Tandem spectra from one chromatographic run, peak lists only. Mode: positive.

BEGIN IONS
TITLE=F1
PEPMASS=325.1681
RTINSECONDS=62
84.081 24
88.114 24
111.085 54
127.088 87
144.994 62
191.112 35
208.175 92
224.100 134
224.178 58
265.148 999
265.169 21
265.183 63
283.161 108
290.204 22
293.163 88
325.171 111
END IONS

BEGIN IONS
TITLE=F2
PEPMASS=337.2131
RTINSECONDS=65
59.064 41
84.085 30
98.977 20
165.099 21
167.071 21
181.100 22
195.160 17
196.951 23
206.098 17
214.961 18
216.908 24
216.948 298
216.986 21
232.927 31
236.134 19
236.153 25
250.224 25
254.145 22
254.162 48
256.961 19
277.008 60
278.148 20
279.097 27
295.146 21
295.192 35
320.219 22
320.231 22
337.215 999
END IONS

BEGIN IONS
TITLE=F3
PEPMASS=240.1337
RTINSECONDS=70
84.082 29
85.041 380
102.108 15
105.035 13
106.033 14
114.030 17
115.014 15
126.098 19
127.047 18
127.085 565
149.023 58
153.068 19
156.077 51
157.097 14
157.970 22
158.152 25
164.082 20
171.092 20
180.070 18
180.979 31
181.096 24
198.085 73
198.127 38
198.155 25
198.994 16
223.117 14
223.125 14
240.134 999
END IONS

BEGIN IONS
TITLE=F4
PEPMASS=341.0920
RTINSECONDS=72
79.066 52
152.058 54
166.071 38
167.088 114
215.027 22
228.095 44
229.033 33
242.105 23
341.093 999
END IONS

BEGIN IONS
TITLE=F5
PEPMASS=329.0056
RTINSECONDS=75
98.985 999
174.991 280
176.990 234
251.003 261
252.996 409
268.262 24
299.158 31
319.202 32
329.005 829
END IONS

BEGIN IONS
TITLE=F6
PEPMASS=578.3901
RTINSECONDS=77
104.108 24
184.073 126
502.332 54
520.339 999
578.391 145
END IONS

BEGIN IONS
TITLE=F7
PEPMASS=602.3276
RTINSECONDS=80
104.108 74
184.071 52
266.068 14
427.214 15
479.187 22
483.225 23
483.251 51
486.277 31
502.289 19
502.345 14
526.341 25
541.159 14
542.321 144
544.339 594
550.311 17
602.328 999
END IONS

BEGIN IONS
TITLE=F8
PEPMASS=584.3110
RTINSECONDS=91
104.109 32
184.074 13
345.205 11
421.230 59
483.231 10
496.339 19
497.339 101
502.357 12
513.373 6
518.325 13
521.399 8
524.326 39
525.236 163
526.319 7
531.448 7
532.297 6
534.791 10
549.452 31
567.457 22
582.430 9
582.466 7
584.310 999
END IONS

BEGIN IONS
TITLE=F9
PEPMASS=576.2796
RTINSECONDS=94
104.110 48
146.980 22
313.270 21
455.168 26
455.202 19
459.250 477
518.321 912
519.337 21
541.793 28
546.303 35
554.332 28
558.444 57
559.377 28
576.282 999
END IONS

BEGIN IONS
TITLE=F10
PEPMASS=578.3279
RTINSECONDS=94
104.106 68
104.120 16
184.072 18
221.006 16
266.086 12
385.206 16
403.205 25
415.219 17
459.237 19
459.255 41
462.281 68
478.339 14
480.294 18
518.199 11
518.246 11
518.316 170
519.259 17
520.337 59
526.306 15
542.259 9
560.241 16
560.313 12
560.323 15
560.365 22
560.464 11
561.411 13
576.495 9
578.329 999
END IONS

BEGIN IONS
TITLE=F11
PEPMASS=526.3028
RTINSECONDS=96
86.098 11
104.106 102
146.977 29
162.943 60
173.018 62
184.072 32
203.011 93
459.247 76
466.136 102
466.154 191
467.270 64
483.253 221
526.300 999
END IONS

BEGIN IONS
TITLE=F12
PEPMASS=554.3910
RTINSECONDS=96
104.108 24
184.074 112
478.328 54
494.765 23
496.340 999
554.391 127
END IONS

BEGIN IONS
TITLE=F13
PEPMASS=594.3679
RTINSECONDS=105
104.107 49
146.982 8
162.947 18
184.072 196
279.231 10
295.193 8
296.061 9
370.193 13
389.300 9
419.186 35
431.189 46
473.192 8
475.212 25
478.260 71
518.306 12
534.207 9
534.289 122
535.278 150
540.449 8
541.458 11
544.345 8
558.466 35
559.447 10
559.472 26
576.471 43
577.487 18
592.413 12
594.365 999
END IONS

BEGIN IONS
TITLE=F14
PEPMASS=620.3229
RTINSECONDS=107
104.107 25
162.948 18
184.070 40
236.989 6
296.051 7
321.202 20
321.219 13
441.206 8
445.201 33
451.249 5
457.193 19
457.211 18
473.264 5
485.250 5
501.228 22
504.271 56
504.296 14
504.341 13
508.772 5
544.365 6
560.192 15
560.307 157
620.323 999
END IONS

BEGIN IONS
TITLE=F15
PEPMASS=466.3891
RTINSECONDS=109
133.100 30
163.148 40
173.135 30
189.166 34
195.138 35
213.167 33
277.220 41
279.234 90
287.236 41
289.220 40
291.234 46
303.238 37
305.253 41
307.265 36
319.198 29
319.263 49
333.274 41
346.207 37
385.340 31
387.322 32
389.343 282
395.328 91
403.358 893
406.204 47
413.342 944
431.354 999
449.364 939
466.393 639
END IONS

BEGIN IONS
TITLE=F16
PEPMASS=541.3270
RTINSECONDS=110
104.108 79
162.946 16
184.073 37
219.174 67
240.102 23
321.210 18
339.291 28
393.160 94
437.178 26
457.207 59
469.404 26
470.419 19
481.142 17
481.173 70
487.419 27
488.404 17
501.236 22
504.274 27
504.345 162
505.427 59
506.435 49
511.796 43
523.357 29
523.435 85
524.332 35
524.433 31
539.619 31
541.330 999
END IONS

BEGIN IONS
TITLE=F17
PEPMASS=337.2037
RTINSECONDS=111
112.990 48
122.972 64
124.988 71
126.094 57
136.990 115
151.004 71
151.095 31
166.093 66
170.998 214
177.018 68
181.056 33
182.992 67
185.010 87
196.136 72
197.018 36
216.944 38
225.042 239
239.062 59
250.221 61
253.070 41
254.149 41
295.142 66
295.188 22
319.192 999
319.220 114
END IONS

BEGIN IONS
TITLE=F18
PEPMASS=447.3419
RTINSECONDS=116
104.110 82
149.027 110
230.180 61
355.263 76
357.308 38
383.964 78
403.271 161
411.323 81
429.260 208
429.340 125
447.346 999
END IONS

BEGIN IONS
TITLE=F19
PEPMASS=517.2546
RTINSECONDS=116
104.108 172
105.110 73
119.059 21
119.085 279
327.280 51
328.289 86
414.278 116
457.294 379
457.317 41
458.289 999
458.329 148
458.349 61
517.256 477
END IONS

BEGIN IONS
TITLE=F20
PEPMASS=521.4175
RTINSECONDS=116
104.109 132
125.001 36
184.103 58
185.078 117
195.073 60
231.178 49
263.292 52
345.308 60
349.196 60
355.258 101
393.333 43
401.200 739
401.222 97
405.368 43
461.206 205
461.235 46
461.334 69
467.394 186
476.295 141
485.383 71
485.398 71
492.320 48
492.355 614
503.350 121
503.413 999
510.348 73
512.334 73
521.421 695
END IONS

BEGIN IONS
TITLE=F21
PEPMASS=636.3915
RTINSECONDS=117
125.002 45
184.075 999
451.223 383
451.261 43
618.491 100
619.285 199
END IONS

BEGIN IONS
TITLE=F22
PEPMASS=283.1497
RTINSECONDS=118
80.972 31
81.070 23
96.948 116
102.968 159
107.089 26
114.962 999
119.090 37
125.035 38
128.033 29
139.018 50
139.066 40
153.072 32
154.061 42
156.081 32
163.023 33
165.068 44
171.024 283
181.090 34
182.079 35
198.162 36
199.150 48
223.078 64
223.110 64
227.084 317
283.153 548
END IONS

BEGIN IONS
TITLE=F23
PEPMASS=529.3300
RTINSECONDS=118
86.098 12
104.106 91
136.930 7
162.949 25
184.072 9
240.101 18
260.929 9
296.057 7
309.206 6
327.290 41
433.201 18
433.264 8
445.207 41
469.189 5
470.272 6
489.219 11
489.244 5
490.780 10
490.795 5
492.272 23
492.347 141
499.793 50
500.289 10
527.641 25
529.329 999
END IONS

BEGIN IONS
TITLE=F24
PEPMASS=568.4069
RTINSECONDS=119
104.107 27
184.073 116
492.345 69
510.353 999
568.409 115
END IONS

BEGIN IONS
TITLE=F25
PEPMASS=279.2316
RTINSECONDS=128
67.058 20
81.074 24
95.086 30
98.976 721
121.028 46
129.068 21
149.023 999
154.076 27
158.995 325
159.033 598
173.052 46
183.034 28
201.047 595
205.084 89
219.054 101
219.090 150
223.094 23
237.128 27
243.212 30
END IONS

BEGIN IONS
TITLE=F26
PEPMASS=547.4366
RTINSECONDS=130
59.065 78
146.982 208
147.984 21
267.220 26
341.306 82
342.306 267
364.289 48
397.306 50
415.318 34
433.331 124
443.317 52
487.295 251
488.280 999
493.406 31
511.408 34
529.426 156
545.600 27
547.438 753
END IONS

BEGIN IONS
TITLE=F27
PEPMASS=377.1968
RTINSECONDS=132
98.978 19
154.935 23
231.136 19
234.126 19
256.968 403
295.193 853
317.181 50
317.208 33
317.224 22
319.189 33
336.220 92
377.198 999
END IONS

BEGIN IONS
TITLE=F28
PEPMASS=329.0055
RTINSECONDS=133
80.974 95
98.984 999
100.991 27
174.990 444
176.987 328
245.146 83
251.010 84
251.028 21
252.996 122
253.011 137
270.151 87
312.084 47
329.005 702
END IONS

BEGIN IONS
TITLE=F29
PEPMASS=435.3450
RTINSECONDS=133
229.002 19
279.204 31
346.023 23
352.211 35
375.174 12
377.188 93
377.202 60
394.297 18
399.336 73
403.338 25
417.321 112
417.342 76
435.347 999
END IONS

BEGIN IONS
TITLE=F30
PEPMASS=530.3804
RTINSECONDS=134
104.103 10
104.118 10
161.015 16
295.193 16
341.302 144
347.309 60
377.327 12
390.006 12
427.277 20
471.299 328
471.338 34
513.369 21
530.374 999
END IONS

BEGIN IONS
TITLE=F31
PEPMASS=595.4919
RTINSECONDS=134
139.112 36
263.236 44
279.220 84
316.202 38
375.350 63
375.395 35
391.354 246
392.348 39
393.361 46
401.340 43
405.363 83
421.375 73
435.345 185
453.182 69
463.389 58
524.450 58
535.164 96
535.200 58
535.333 100
542.483 42
554.454 51
559.468 335
559.494 75
560.453 72
560.474 376
577.481 920
578.488 227
595.484 999
END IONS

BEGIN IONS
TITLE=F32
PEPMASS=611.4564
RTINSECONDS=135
95.087 25
279.233 55
280.239 28
281.189 37
295.193 719
301.234 25
313.204 37
355.062 55
355.215 62
356.078 38
404.342 44
404.369 22
491.341 73
524.372 54
540.437 43
551.434 999
558.463 82
569.448 44
576.426 26
576.471 244
576.514 26
593.479 45
594.463 40
594.482 105
594.506 34
END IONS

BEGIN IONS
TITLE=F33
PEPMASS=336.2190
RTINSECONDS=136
295.192 999
295.230 68
END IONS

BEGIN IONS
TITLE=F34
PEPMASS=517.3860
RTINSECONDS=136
237.145 150
239.162 53
293.208 7
301.208 86
303.218 21
303.233 36
321.244 15
339.218 23
369.162 103
397.193 98
437.207 9
499.371 28
517.385 999
END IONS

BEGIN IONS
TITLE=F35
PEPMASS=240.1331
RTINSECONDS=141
84.083 45
85.041 398
114.029 32
115.022 32
127.049 34
127.088 999
149.023 27
156.041 28
156.077 103
163.072 57
177.044 40
182.139 41
198.089 105
198.111 32
198.128 48
198.155 32
199.004 32
223.124 45
240.135 968
END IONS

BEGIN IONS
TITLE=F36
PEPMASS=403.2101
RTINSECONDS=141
149.025 9
151.174 10
161.153 39
260.136 25
283.129 39
321.212 246
321.237 83
343.211 65
385.329 137
386.308 61
403.214 999
END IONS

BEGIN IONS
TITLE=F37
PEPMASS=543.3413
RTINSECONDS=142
86.098 9
104.109 59
162.944 21
184.071 10
203.049 9
236.990 9
316.952 9
321.240 13
323.231 15
341.297 13
346.018 8
373.221 8
447.211 7
447.268 24
459.220 59
472.429 10
483.194 9
503.255 11
506.283 8
506.304 20
506.361 158
507.346 7
508.485 7
513.807 56
513.845 11
513.868 7
541.643 18
543.345 999
END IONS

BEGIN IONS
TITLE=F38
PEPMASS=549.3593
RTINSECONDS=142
104.108 31
104.120 8
146.981 42
342.309 7
489.255 39
489.297 120
489.318 82
490.290 336
513.467 44
531.419 36
531.452 90
532.390 18
549.362 999
END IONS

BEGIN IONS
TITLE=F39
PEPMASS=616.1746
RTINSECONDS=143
452.168 11
498.134 9
498.157 21
557.168 133
557.210 9
616.174 999
END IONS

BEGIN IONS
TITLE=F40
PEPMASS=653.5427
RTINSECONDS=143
59.062 381
59.067 104
184.073 367
371.224 999
593.459 439
618.414 224
END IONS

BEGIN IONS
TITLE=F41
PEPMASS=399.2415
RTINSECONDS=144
128.985 31
129.050 126
199.074 117
256.966 200
299.151 120
299.172 239
321.211 570
338.960 306
338.970 255
339.193 153
363.297 105
381.316 108
382.379 162
399.245 999
END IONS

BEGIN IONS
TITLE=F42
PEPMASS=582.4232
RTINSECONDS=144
104.106 27
184.073 143
300.296 22
441.750 55
506.357 92
522.752 28
524.368 999
582.420 115
END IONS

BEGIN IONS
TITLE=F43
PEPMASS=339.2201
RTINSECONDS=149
98.974 36
114.961 62
158.995 26
171.024 32
219.062 22
227.080 20
256.132 37
256.162 23
256.960 35
279.024 24
279.237 86
321.207 999
END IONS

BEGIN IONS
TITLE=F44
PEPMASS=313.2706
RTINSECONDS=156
91.055 745
149.024 999
183.102 25
205.084 246
239.058 21
239.090 77
253.231 22
296.168 31
296.215 86
313.274 250
END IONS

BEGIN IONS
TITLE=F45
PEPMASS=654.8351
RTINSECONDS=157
337.023 35
393.086 38
469.117 21
525.180 106
526.182 81
581.242 357
582.246 354
637.304 734
638.309 999
END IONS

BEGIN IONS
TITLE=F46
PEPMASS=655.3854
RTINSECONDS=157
337.026 21
393.087 20
525.180 38
526.186 97
581.244 84
582.246 361
637.304 33
638.309 999
END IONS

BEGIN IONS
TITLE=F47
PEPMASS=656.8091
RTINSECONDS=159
337.020 24
393.083 29
525.172 80
526.183 25
527.189 56
581.242 332
582.247 59
583.247 226
584.248 74
637.302 999
638.313 57
639.313 607
640.312 249
654.331 121
656.807 181
END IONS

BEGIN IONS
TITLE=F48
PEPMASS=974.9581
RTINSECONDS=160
525.177 22
581.239 135
582.233 23
637.302 999
638.308 112
639.321 22
644.315 28
654.333 174
659.286 724
660.276 20
660.299 27
966.439 21
966.946 21
974.955 579
END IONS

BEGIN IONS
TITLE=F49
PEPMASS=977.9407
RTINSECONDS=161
659.288 961
659.788 50
660.290 438
977.936 999
END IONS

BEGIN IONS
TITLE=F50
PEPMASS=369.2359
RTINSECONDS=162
183.116 37
295.194 177
309.161 22
309.212 999
309.242 58
310.175 58
351.270 23
352.244 51
369.238 643
END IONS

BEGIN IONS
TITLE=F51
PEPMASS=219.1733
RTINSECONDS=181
54.989 52
71.953 24
98.976 999
133.104 32
158.996 139
159.032 354
177.043 23
203.142 132
219.173 557
END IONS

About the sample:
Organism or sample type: Homo sapiens
Material: plasma
Dataset: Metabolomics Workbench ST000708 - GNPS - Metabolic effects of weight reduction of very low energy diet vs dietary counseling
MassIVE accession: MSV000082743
